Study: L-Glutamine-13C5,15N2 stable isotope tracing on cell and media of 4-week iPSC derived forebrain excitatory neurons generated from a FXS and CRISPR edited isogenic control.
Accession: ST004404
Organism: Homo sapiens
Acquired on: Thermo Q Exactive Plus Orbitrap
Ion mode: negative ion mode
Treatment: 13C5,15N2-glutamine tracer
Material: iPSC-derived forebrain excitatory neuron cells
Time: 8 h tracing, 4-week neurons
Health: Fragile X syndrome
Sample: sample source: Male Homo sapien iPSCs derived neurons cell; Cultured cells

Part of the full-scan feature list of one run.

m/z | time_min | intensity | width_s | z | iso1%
89.013 | 4.86 | 2.4e5 | 8 | - | -
200.093 | 4.86 | 2.4e5 | 6 | - | -
225.089 | 4.86 | 2.1e5 | 7 | - | -
199.062 | 4.86 | 1.4e5 | 6 | - | -
188.093 | 4.86 | 1.4e5 | 10 | - | -
251.105 | 4.86 | 1.3e5 | 4 | - | -
252.100 | 4.86 | 1.3e5 | 6 | - | -
227.104 | 4.86 | 1.2e5 | 8 | - | -
269.116 | 4.86 | 1.2e5 | 8 | - | -
229.084 | 4.86 | 1.1e5 | 8 | - | -
241.084 | 4.86 | 1.1e5 | 3 | - | -
132.019 | 4.86 | 1.0e5 | 6 | - | -
593.274 | 4.86 | 2.2e5 | 20 | 1 | 35
73.012 | 4.88 | 4.6e5 | 7 | - | -
244.119 | 4.88 | 3.7e5 | 17 | 1 | 14
156.066 | 4.88 | 1.1e5 | 17 | - | -
136.050 | 4.91 | 8.0e5 | 10 | - | -
327.980 | 4.91 | 2.1e5 | 5 | - | -
987.154 | 4.91 | 1.8e5 | 18 | - | -
131.090 | 4.93 | 8.7e5 | 14 | - | -
78.955 | 4.93 | 4.8e5 | 21 | - | -
78.955 | 4.93 | 2.8e5 | 11 | - | -
162.055 | 4.93 | 2.0e5 | 35 | - | -
131.083 | 4.93 | 1.5e5 | 11 | - | -
93.008 | 4.95 | 6.6e5 | 10 | - | -
76.969 | 4.95 | 6.4e5 | 26 | - | -
108.019 | 4.95 | 6.3e5 | 10 | - | -
125.034 | 4.95 | 5.1e5 | 24 | - | -
96.055 | 4.95 | 4.5e5 | 33 | - | -
172.097 | 4.95 | 4.3e5 | 23 | - | -
327.854 | 4.95 | 3.8e5 | 7 | - | -
114.018 | 4.95 | 3.6e5 | 41 | - | -
147.030 | 4.95 | 2.7e5 | 8 | - | -
160.062 | 4.95 | 2.6e5 | 24 | - | -
237.089 | 4.95 | 2.5e5 | 3 | - | -
230.104 | 4.95 | 2.3e5 | 3 | - | -
127.050 | 4.95 | 2.1e5 | 28 | - | -
159.030 | 4.95 | 1.7e5 | 10 | - | -
239.105 | 4.95 | 1.4e5 | 8 | - | -
240.089 | 4.95 | 1.4e5 | 3 | - | -
